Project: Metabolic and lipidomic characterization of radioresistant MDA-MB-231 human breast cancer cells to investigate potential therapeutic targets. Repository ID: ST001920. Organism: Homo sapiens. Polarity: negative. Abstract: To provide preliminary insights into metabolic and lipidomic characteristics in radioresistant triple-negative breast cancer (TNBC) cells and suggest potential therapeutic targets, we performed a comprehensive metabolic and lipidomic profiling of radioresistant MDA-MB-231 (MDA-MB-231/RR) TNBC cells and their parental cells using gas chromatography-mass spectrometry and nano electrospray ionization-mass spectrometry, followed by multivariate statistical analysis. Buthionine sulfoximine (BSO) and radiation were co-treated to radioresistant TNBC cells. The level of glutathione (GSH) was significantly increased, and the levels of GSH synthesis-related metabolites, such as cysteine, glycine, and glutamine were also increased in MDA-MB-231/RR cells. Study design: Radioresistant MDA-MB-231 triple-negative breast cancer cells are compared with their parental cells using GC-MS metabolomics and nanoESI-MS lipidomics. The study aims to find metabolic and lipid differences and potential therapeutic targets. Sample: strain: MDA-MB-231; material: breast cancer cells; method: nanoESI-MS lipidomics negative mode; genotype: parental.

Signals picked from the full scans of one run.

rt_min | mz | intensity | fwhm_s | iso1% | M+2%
0.42 | 612.4 | 3.5e3 | 2 | - | -
0.42 | 590.2 | 3.4e3 | 10 | - | -
0.42 | 806.6 | 3.0e3 | 16 | - | -
0.42 | 510.2 | 2.9e3 | 10 | - | -
0.42 | 1038.5 | 2.2e3 | 5 | - | -
0.42 | 597.8 | 2.1e3 | 3 | - | -
0.42 | 1065.9 | 1.9e3 | 2 | - | -
0.42 | 792.5 | 1.9e3 | 7 | - | -
0.42 | 722.5 | 1.9e3 | 4 | 62 | -
0.42 | 623.6 | 1.8e3 | 8 | - | -
0.42 | 536.3 | 4.8e3 | 1 | - | -
0.42 | 612.1 | 4.5e3 | 13 | - | -
0.42 | 582.2 | 4.0e3 | 3 | - | -
0.42 | 784.4 | 3.4e3 | 7 | - | -
0.42 | 591.6 | 2.5e3 | 1 | - | -
0.42 | 549.0 | 2.0e3 | 5 | - | -
0.42 | 552.2 | 2.9e3 | 6 | - | -
0.42 | 759.0 | 2.7e3 | 10 | - | -
0.42 | 632.7 | 3.0e3 | 26 | 46 | -
0.42 | 630.8 | 2.6e3 | 10 | - | -
0.42 | 507.1 | 2.4e3 | 7 | - | -
0.42 | 804.4 | 2.3e3 | 1 | - | -
0.42 | 666.2 | 2.2e3 | 9 | - | -
0.42 | 750.6 | 2.2e3 | 8 | 59 | -
0.42 | 865.6 | 1.9e3 | 4 | 86 | -
0.42 | 831.8 | 1.9e3 | 7 | - | -
0.43 | 566.9 | 3.7e3 | 6 | - | -
0.43 | 617.1 | 3.0e3 | 4 | - | -
0.43 | 569.3 | 2.9e3 | 4 | 60 | -
0.43 | 589.5 | 2.3e3 | 5 | - | -
0.43 | 579.5 | 2.1e3 | 2 | - | -
0.43 | 484.2 | 2.0e3 | 6 | - | -
0.43 | 835.6 | 4.5e3 | 5 | - | -
0.43 | 592.2 | 4.1e3 | 9 | - | -
0.43 | 775.6 | 2.4e3 | 7 | - | -
0.43 | 837.6 | 2.3e3 | 8 | 70 | -
0.43 | 762.5 | 2.0e3 | 8 | - | -
0.43 | 607.0 | 4.3e3 | 15 | - | -
0.43 | 566.6 | 4.3e3 | 2 | 59 | -
0.43 | 612.2 | 4.0e3 | 2 | - | -
0.43 | 550.3 | 3.1e3 | 3 | - | -
0.43 | 540.1 | 3.0e3 | 8 | - | -
0.43 | 861.6 | 2.9e3 | 6 | 66 | -
0.43 | 583.9 | 4.7e3 | 2 | - | -
0.43 | 750.5 | 2.3e3 | 4 | 55 | -
0.43 | 550.8 | 2.2e3 | 3 | - | -
0.43 | 589.6 | 2.2e3 | 5 | - | -
0.43 | 834.0 | 2.2e3 | 7 | - | -
0.43 | 619.0 | 2.1e3 | 9 | - | -
0.43 | 1068.6 | 1.9e3 | 7 | - | -
0.44 | 568.2 | 4.7e3 | 3 | - | -
0.44 | 759.6 | 3.9e3 | 5 | - | -
0.44 | 806.4 | 3.4e3 | 8 | - | -
0.44 | 718.7 | 3.3e3 | 2 | - | -
0.44 | 510.1 | 3.2e3 | 3 | - | -
0.44 | 597.2 | 3.2e3 | 5 | - | -
0.44 | 591.1 | 2.8e3 | 8 | - | -
0.44 | 626.4 | 2.5e3 | 1 | - | -
0.44 | 1064.0 | 2.5e3 | 5 | - | -
0.44 | 618.2 | 2.4e3 | 9 | - | -
0.44 | 642.1 | 2.4e3 | 9 | - | -
0.44 | 819.4 | 2.2e3 | 6 | - | -
0.44 | 641.2 | 1.8e3 | 9 | - | -
0.44 | 538.2 | 4.6e3 | 11 | - | -
0.44 | 560.2 | 4.4e3 | 8 | - | -
0.44 | 614.0 | 3.5e3 | 13 | - | -
0.44 | 551.6 | 1.9e3 | 2 | - | -
0.44 | 816.5 | 1.9e3 | 3 | 70 | -
0.44 | 576.1 | 3.4e3 | 12 | - | -
0.44 | 511.7 | 2.6e3 | 3 | - | -
0.44 | 749.6 | 2.4e3 | 9 | - | -
0.44 | 1062.6 | 2.0e3 | 5 | - | -
0.44 | 635.1 | 2.0e3 | 8 | - | -
0.44 | 844.6 | 1.8e3 | 2 | - | -
0.44 | 618.6 | 1.8e3 | 2 | - | -
0.44 | 1040.6 | 2.3e3 | 6 | - | -
0.44 | 640.0 | 2.3e3 | 6 | - | -
0.44 | 581.6 | 2.1e3 | 3 | - | -
0.44 | 609.1 | 5.1e3 | 4 | - | -
0.44 | 596.2 | 4.9e3 | 5 | - | -
0.44 | 626.2 | 2.3e3 | 13 | - | -
0.44 | 634.1 | 2.1e3 | 7 | - | -
0.44 | 621.1 | 1.9e3 | 9 | - | -
0.44 | 1068.0 | 1.9e3 | 3 | - | -
0.45 | 748.6 | 4.8e3 | 4 | 36 | -
0.45 | 592.2 | 3.9e3 | 5 | - | -
0.45 | 534.2 | 3.1e3 | 4 | - | -
0.45 | 805.4 | 2.8e3 | 2 | - | -
0.45 | 575.7 | 2.3e3 | 6 | - | -
0.45 | 610.4 | 4.7e3 | 2 | - | -
0.45 | 816.5 | 1.8e3 | 3 | 81 | -
0.45 | 538.0 | 5.1e3 | 7 | - | -
0.45 | 761.4 | 4.0e3 | 15 | - | -
0.45 | 607.4 | 3.8e3 | 3 | - | -
0.45 | 818.5 | 3.4e3 | 6 | - | -
0.45 | 559.6 | 3.1e3 | 3 | - | -
0.45 | 623.1 | 2.4e3 | 3 | - | -
0.45 | 1065.6 | 2.3e3 | 3 | 86 | -
0.45 | 812.5 | 2.0e3 | 6 | - | -
0.45 | 1014.5 | 2.0e3 | 8 | - | -
0.45 | 593.8 | 5.0e3 | 1 | - | -
0.45 | 609.7 | 3.5e3 | 1 | - | -
0.45 | 590.1 | 3.2e3 | 3 | - | -
0.45 | 818.6 | 2.8e3 | 1 | - | -
0.45 | 784.6 | 2.8e3 | 8 | - | -
0.45 | 576.4 | 2.7e3 | 4 | - | -
0.45 | 776.6 | 2.3e3 | 6 | 60 | -
0.45 | 578.8 | 2.0e3 | 1 | - | -
0.45 | 640.1 | 2.9e3 | 4 | 55 | -
0.45 | 883.6 | 2.4e3 | 5 | - | -
0.45 | 634.3 | 2.0e3 | 13 | - | -
0.45 | 644.2 | 1.9e3 | 11 | - | -
0.46 | 748.7 | 3.8e3 | 1 | - | -
0.46 | 508.5 | 2.9e3 | 3 | - | -
0.46 | 551.2 | 2.6e3 | 11 | - | -
0.46 | 600.1 | 2.5e3 | 15 | - | -
0.46 | 722.7 | 2.2e3 | 3 | 53 | -
0.46 | 613.6 | 2.0e3 | 1 | - | -
0.46 | 757.5 | 1.8e3 | 3 | - | -
0.46 | 580.2 | 3.3e3 | 9 | - | -
0.46 | 864.5 | 3.1e3 | 6 | - | -
0.46 | 1065.6 | 2.3e3 | 28 | - | -
0.46 | 791.4 | 2.3e3 | 6 | - | -
0.46 | 859.6 | 2.2e3 | 7 | - | -
0.46 | 844.5 | 1.9e3 | 12 | 55 | -
0.46 | 844.5 | 1.8e3 | 6 | 56 | -
0.46 | 594.8 | 4.6e3 | 2 | - | -
0.46 | 588.0 | 4.1e3 | 10 | - | -
0.46 | 888.6 | 3.4e3 | 7 | 66 | -
0.46 | 819.5 | 2.5e3 | 9 | - | -
0.46 | 624.0 | 2.1e3 | 8 | - | -
0.46 | 548.2 | 1.9e3 | 6 | - | -
0.46 | 722.5 | 1.9e3 | 8 | - | -
0.46 | 596.3 | 5.0e3 | 6 | 48 | -
0.46 | 595.2 | 4.3e3 | 5 | - | -
0.46 | 589.1 | 3.9e3 | 11 | - | -
0.46 | 861.6 | 3.5e3 | 6 | - | -
0.46 | 613.0 | 3.4e3 | 12 | - | -
0.46 | 581.9 | 3.2e3 | 2 | - | -
0.46 | 597.0 | 2.8e3 | 7 | - | -
0.46 | 552.3 | 2.6e3 | 3 | - | -
0.46 | 579.1 | 2.6e3 | 6 | - | -
0.46 | 512.4 | 1.8e3 | 2 | - | -
0.46 | 555.0 | 1.8e3 | 11 | - | -
0.47 | 608.3 | 4.8e3 | 10 | - | -
0.47 | 835.6 | 4.2e3 | 4 | - | -
0.47 | 760.9 | 3.7e3 | 1 | 58 | -
0.47 | 718.6 | 3.5e3 | 8 | - | -
0.47 | 833.5 | 2.7e3 | 10 | - | -
0.47 | 577.5 | 2.1e3 | 2 | - | -
0.47 | 833.0 | 2.0e3 | 4 | - | -
0.47 | 766.5 | 1.9e3 | 11 | - | -
0.47 | 807.6 | 4.5e3 | 15 | - | -
0.47 | 534.4 | 3.3e3 | 2 | - | -
0.47 | 596.6 | 2.8e3 | 1 | - | -
0.47 | 820.5 | 2.0e3 | 4 | - | -
0.47 | 509.2 | 5.1e3 | 10 | - | -
0.47 | 789.5 | 4.1e3 | 6 | - | -
0.47 | 838.6 | 2.3e3 | 1 | 48 | -
0.47 | 578.2 | 4.7e3 | 8 | - | -
0.47 | 539.0 | 4.3e3 | 8 | - | -
0.47 | 818.4 | 4.0e3 | 2 | - | -
0.47 | 592.4 | 3.4e3 | 1 | - | -
0.47 | 597.2 | 2.8e3 | 16 | - | -
0.47 | 836.7 | 3.2e3 | 3 | - | -
0.47 | 784.0 | 2.8e3 | 3 | - | -
0.47 | 642.1 | 2.7e3 | 13 | - | -
0.47 | 632.2 | 2.6e3 | 6 | - | -
0.47 | 630.8 | 2.6e3 | 16 | - | -
0.47 | 575.9 | 2.4e3 | 1 | - | -
0.47 | 757.6 | 2.2e3 | 2 | - | -
0.47 | 716.6 | 1.9e3 | 10 | - | -
0.48 | 582.3 | 4.3e3 | 5 | - | -
0.48 | 556.9 | 3.7e3 | 12 | - | -
0.48 | 507.1 | 1.9e3 | 6 | - | -
0.48 | 886.6 | 4.4e3 | 8 | - | -
0.48 | 808.0 | 3.9e3 | 2 | - | -
0.48 | 593.4 | 2.5e3 | 1 | - | -
0.48 | 589.7 | 2.5e3 | 1 | - | -
0.48 | 600.4 | 2.2e3 | 3 | - | -
0.48 | 508.1 | 2.1e3 | 8 | - | -
0.48 | 638.2 | 1.9e3 | 7 | - | -
0.48 | 792.5 | 1.9e3 | 6 | - | -
0.48 | 813.7 | 1.9e3 | 7 | - | -
0.48 | 560.0 | 3.5e3 | 8 | - | -
0.48 | 806.7 | 2.9e3 | 8 | - | -
0.48 | 718.8 | 2.9e3 | 2 | - | -
0.48 | 533.1 | 2.4e3 | 8 | - | -
0.48 | 883.6 | 2.1e3 | 6 | - | -
0.48 | 590.1 | 3.6e3 | 12 | - | -
0.48 | 552.2 | 3.0e3 | 2 | - | -
0.48 | 750.7 | 2.6e3 | 2 | - | -
0.48 | 592.8 | 2.3e3 | 3 | - | -
0.48 | 833.4 | 2.3e3 | 2 | - | -
0.48 | 773.6 | 1.9e3 | 9 | - | -
0.48 | 592.2 | 4.0e3 | 6 | - | -
0.48 | 567.3 | 3.8e3 | 9 | - | -
0.48 | 834.6 | 2.6e3 | 9 | - | -
0.48 | 889.7 | 2.4e3 | 5 | - | -
0.48 | 832.4 | 2.2e3 | 5 | - | -
0.48 | 549.7 | 2.0e3 | 1 | - | -
0.49 | 599.9 | 2.8e3 | 6 | - | -
0.49 | 549.3 | 2.7e3 | 5 | - | -
0.49 | 1066.2 | 2.4e3 | 34 | - | -
0.49 | 836.1 | 2.2e3 | 5 | - | -
0.49 | 640.2 | 2.0e3 | 3 | - | -
0.49 | 863.6 | 4.7e3 | 5 | - | -
0.49 | 758.0 | 3.5e3 | 12 | - | -
0.49 | 615.5 | 3.5e3 | 6 | 63 | -
0.49 | 632.6 | 3.0e3 | 14 | - | -
0.49 | 618.2 | 2.9e3 | 3 | - | -
0.49 | 774.5 | 2.6e3 | 8 | - | -
0.49 | 805.4 | 2.6e3 | 1 | - | -
0.49 | 569.1 | 2.2e3 | 4 | - | -
0.49 | 638.2 | 2.0e3 | 3 | - | -
0.49 | 762.3 | 2.0e3 | 2 | - | -
0.49 | 666.2 | 1.9e3 | 8 | - | -
0.49 | 1036.5 | 1.9e3 | 2 | - | -
0.49 | 862.7 | 2.6e3 | 10 | - | -
0.49 | 816.4 | 2.1e3 | 5 | - | -
0.49 | 1061.1 | 1.9e3 | 2 | 84 | -
0.49 | 584.0 | 5.0e3 | 2 | - | -
0.49 | 511.1 | 4.5e3 | 6 | - | -
0.49 | 1040.6 | 2.7e3 | 9 | - | -
0.49 | 512.2 | 2.5e3 | 9 | - | -
0.49 | 812.5 | 2.3e3 | 6 | - | -
0.49 | 775.6 | 2.2e3 | 8 | - | -
0.50 | 831.5 | 2.2e3 | 10 | - | -
0.50 | 746.6 | 2.0e3 | 5 | - | -
0.50 | 624.1 | 1.9e3 | 6 | - | -
0.50 | 864.1 | 2.5e3 | 1 | - | -
0.50 | 538.6 | 3.3e3 | 4 | - | -
0.50 | 540.2 | 3.1e3 | 8 | - | -
0.50 | 534.1 | 3.1e3 | 6 | - | -
0.50 | 861.6 | 2.8e3 | 5 | - | -
0.50 | 569.1 | 2.3e3 | 2 | - | -
0.50 | 838.5 | 1.9e3 | 5 | - | -
0.50 | 552.5 | 2.6e3 | 1 | - | -
0.50 | 835.6 | 4.2e3 | 6 | 77 | -
0.50 | 557.0 | 3.9e3 | 14 | - | -
0.50 | 606.8 | 3.7e3 | 10 | - | -
0.50 | 764.4 | 2.0e3 | 9 | - | -
0.50 | 523.2 | 2.0e3 | 8 | - | -
0.50 | 637.1 | 1.9e3 | 21 | - | -
0.51 | 580.3 | 3.1e3 | 11 | - | -
0.51 | 1065.9 | 1.8e3 | 8 | - | -
0.51 | 790.4 | 4.3e3 | 8 | - | -
0.51 | 807.8 | 4.0e3 | 6 | - | -
0.51 | 835.1 | 2.9e3 | 2 | - | -
0.51 | 591.3 | 2.4e3 | 1 | - | -
0.51 | 750.5 | 2.2e3 | 6 | - | -
0.51 | 844.5 | 2.2e3 | 7 | - | -
0.51 | 581.5 | 2.0e3 | 1 | - | -
0.51 | 548.3 | 1.9e3 | 4 | - | -
0.51 | 783.1 | 1.8e3 | 5 | - | -
0.51 | 595.2 | 4.8e3 | 3 | - | -
0.51 | 888.7 | 2.7e3 | 5 | - | -
0.51 | 593.6 | 2.7e3 | 2 | - | -
0.51 | 579.5 | 2.5e3 | 7 | - | -
0.51 | 577.2 | 2.4e3 | 5 | - | -
0.51 | 1062.8 | 2.0e3 | 5 | - | -
0.51 | 1039.7 | 2.0e3 | 13 | - | -
0.51 | 614.9 | 2.0e3 | 2 | - | -
0.51 | 568.5 | 3.7e3 | 1 | - | -
0.51 | 805.6 | 2.7e3 | 12 | - | -
0.51 | 718.8 | 2.4e3 | 1 | - | -
0.51 | 1012.6 | 1.9e3 | 8 | - | -
0.52 | 560.7 | 4.9e3 | 1 | - | -
0.52 | 581.1 | 2.9e3 | 6 | - | -
0.52 | 1041.4 | 2.7e3 | 2 | - | -
0.52 | 750.7 | 2.0e3 | 2 | - | -
0.52 | 1041.5 | 1.9e3 | 7 | - | -
0.52 | 622.8 | 1.9e3 | 5 | - | -
0.52 | 863.7 | 4.6e3 | 6 | - | -
0.52 | 613.3 | 3.5e3 | 5 | - | -
0.52 | 600.0 | 2.3e3 | 1 | - | -
0.52 | 889.6 | 2.0e3 | 3 | - | -
0.52 | 1068.4 | 2.0e3 | 4 | - | -
0.52 | 576.0 | 3.0e3 | 8 | - | -
0.52 | 598.9 | 2.4e3 | 13 | - | -
0.52 | 790.0 | 2.3e3 | 3 | - | -
0.52 | 578.1 | 5.0e3 | 5 | - | -
0.52 | 807.0 | 3.5e3 | 5 | - | -
0.52 | 749.6 | 2.4e3 | 5 | - | -
0.52 | 1014.7 | 1.9e3 | 9 | - | -
0.52 | 587.8 | 3.7e3 | 6 | - | -
0.52 | 593.2 | 2.9e3 | 8 | - | -
0.52 | 749.7 | 2.8e3 | 1 | - | -
0.52 | 591.1 | 2.7e3 | 11 | - | -
0.52 | 569.4 | 2.6e3 | 2 | - | -
0.53 | 835.7 | 3.6e3 | 2 | - | -
0.53 | 593.0 | 2.6e3 | 4 | - | -
0.53 | 633.0 | 2.4e3 | 8 | - | -
0.53 | 635.4 | 2.0e3 | 5 | - | -
0.53 | 611.3 | 4.3e3 | 6 | - | -
0.53 | 592.1 | 3.7e3 | 3 | - | -
0.53 | 784.0 | 3.3e3 | 8 | - | -
0.53 | 617.1 | 3.0e3 | 11 | - | -
0.53 | 533.2 | 2.6e3 | 8 | - | -
0.53 | 616.7 | 2.5e3 | 3 | - | -
0.53 | 810.7 | 2.3e3 | 4 | - | -
0.53 | 911.6 | 2.3e3 | 9 | - | -
0.53 | 611.7 | 3.8e3 | 8 | - | -
0.53 | 512.2 | 2.3e3 | 5 | - | -
0.53 | 648.2 | 2.1e3 | 7 | - | -
0.53 | 746.5 | 1.9e3 | 6 | - | -
0.53 | 784.4 | 3.4e3 | 23 | - | -
0.53 | 534.4 | 3.3e3 | 1 | - | -
0.53 | 745.5 | 2.3e3 | 3 | - | -
0.53 | 620.1 | 2.0e3 | 4 | - | -
0.53 | 778.5 | 2.0e3 | 8 | - | -
0.53 | 538.0 | 4.3e3 | 9 | - | -
0.53 | 818.6 | 3.5e3 | 2 | - | -
0.53 | 590.0 | 2.9e3 | 3 | - | -
0.53 | 507.0 | 2.1e3 | 3 | - | -
0.54 | 748.6 | 4.3e3 | 6 | - | -
0.54 | 808.6 | 3.9e3 | 8 | - | -
0.54 | 600.1 | 2.9e3 | 6 | 50 | -
0.54 | 776.6 | 2.4e3 | 5 | - | -
0.54 | 791.4 | 2.0e3 | 12 | - | -
0.54 | 610.6 | 5.0e3 | 9 | - | -
0.54 | 618.1 | 3.2e3 | 9 | 52 | -
0.54 | 887.0 | 2.9e3 | 1 | - | -
0.54 | 606.4 | 2.6e3 | 9 | - | -
0.54 | 624.2 | 2.3e3 | 6 | - | -
0.54 | 624.5 | 2.2e3 | 2 | - | -
0.54 | 804.6 | 2.1e3 | 13 | - | -
0.54 | 509.4 | 4.2e3 | 2 | - | -
0.54 | 566.7 | 4.0e3 | 1 | - | -
0.54 | 588.0 | 3.7e3 | 1 | - | -
0.54 | 758.3 | 3.3e3 | 17 | - | -
0.54 | 539.6 | 2.6e3 | 1 | - | -
0.54 | 510.2 | 2.5e3 | 13 | - | -
0.54 | 1042.5 | 2.2e3 | 8 | - | -
0.54 | 791.6 | 1.9e3 | 2 | - | -
0.54 | 567.2 | 3.9e3 | 7 | - | -
0.54 | 508.8 | 3.4e3 | 1 | - | -
0.54 | 592.6 | 3.2e3 | 3 | - | -
0.54 | 864.6 | 3.0e3 | 9 | - | -
0.54 | 640.0 | 2.4e3 | 18 | - | -
0.54 | 816.6 | 2.2e3 | 2 | - | -
0.54 | 862.7 | 2.1e3 | 5 | - | -
0.55 | 761.3 | 4.5e3 | 6 | 54 | -
0.55 | 593.5 | 3.0e3 | 1 | - | -
0.55 | 577.3 | 2.5e3 | 4 | - | -
0.55 | 630.1 | 2.4e3 | 7 | - | -
0.55 | 618.3 | 2.4e3 | 3 | - | -
0.55 | 580.9 | 2.4e3 | 4 | - | -
0.55 | 1066.0 | 2.0e3 | 6 | - | -
0.55 | 818.4 | 4.0e3 | 4 | - | -
0.55 | 790.4 | 3.4e3 | 5 | - | -
0.55 | 784.3 | 3.0e3 | 9 | - | -
0.55 | 621.9 | 2.0e3 | 6 | - | -
0.55 | 1068.9 | 2.0e3 | 3 | - | -
0.55 | 1014.2 | 1.9e3 | 7 | 81 | -
0.55 | 615.8 | 4.2e3 | 3 | - | -
0.55 | 809.5 | 3.5e3 | 4 | - | -
0.55 | 630.9 | 2.8e3 | 9 | - | -
0.55 | 510.3 | 2.9e3 | 11 | - | -
0.55 | 551.3 | 2.8e3 | 2 | - | -
0.55 | 1041.9 | 2.3e3 | 8 | 72 | -
0.55 | 1065.5 | 2.2e3 | 3 | - | -
0.55 | 578.1 | 4.5e3 | 5 | - | -
0.55 | 836.7 | 3.7e3 | 1 | - | -
0.55 | 595.9 | 3.4e3 | 2 | - | -
0.55 | 558.1 | 2.6e3 | 3 | - | -
0.55 | 598.1 | 2.4e3 | 13 | - | -
0.55 | 790.0 | 2.1e3 | 1 | - | -
0.55 | 626.1 | 2.1e3 | 7 | - | -
0.56 | 836.5 | 3.0e3 | 4 | - | -
0.56 | 809.7 | 2.8e3 | 7 | - | -
0.56 | 633.3 | 2.7e3 | 3 | - | -
0.56 | 784.1 | 2.7e3 | 2 | - | -
0.56 | 550.4 | 2.5e3 | 2 | - | -
0.56 | 789.4 | 4.3e3 | 16 | - | -
0.56 | 567.3 | 4.0e3 | 6 | - | -
0.56 | 719.5 | 3.2e3 | 5 | - | -
0.56 | 639.9 | 3.0e3 | 9 | 66 | -
0.56 | 831.6 | 2.5e3 | 10 | - | -
0.56 | 804.5 | 2.2e3 | 6 | - | -
0.56 | 812.4 | 1.9e3 | 8 | - | -
0.56 | 1038.9 | 1.9e3 | 5 | - | -
0.56 | 577.5 | 2.6e3 | 2 | - | -
0.56 | 835.5 | 4.0e3 | 4 | - | -
0.56 | 538.8 | 4.0e3 | 2 | - | -
0.56 | 748.5 | 3.9e3 | 6 | - | -
0.56 | 1038.5 | 2.1e3 | 6 | - | -
0.56 | 722.5 | 2.1e3 | 8 | 56 | -
0.56 | 614.8 | 2.4e3 | 10 | - | -
0.57 | 588.3 | 3.9e3 | 7 | - | -
0.57 | 581.8 | 3.4e3 | 5 | - | -
0.57 | 552.2 | 2.9e3 | 6 | - | -
0.57 | 806.0 | 2.0e3 | 2 | - | -
0.57 | 745.6 | 2.0e3 | 5 | - | -
0.57 | 559.3 | 4.8e3 | 1 | - | -
0.57 | 509.3 | 4.2e3 | 1 | - | -
0.57 | 583.6 | 4.0e3 | 1 | - | -
0.57 | 550.2 | 3.6e3 | 11 | - | -
0.57 | 579.0 | 2.4e3 | 6 | - | -
0.57 | 759.6 | 4.5e3 | 4 | - | -
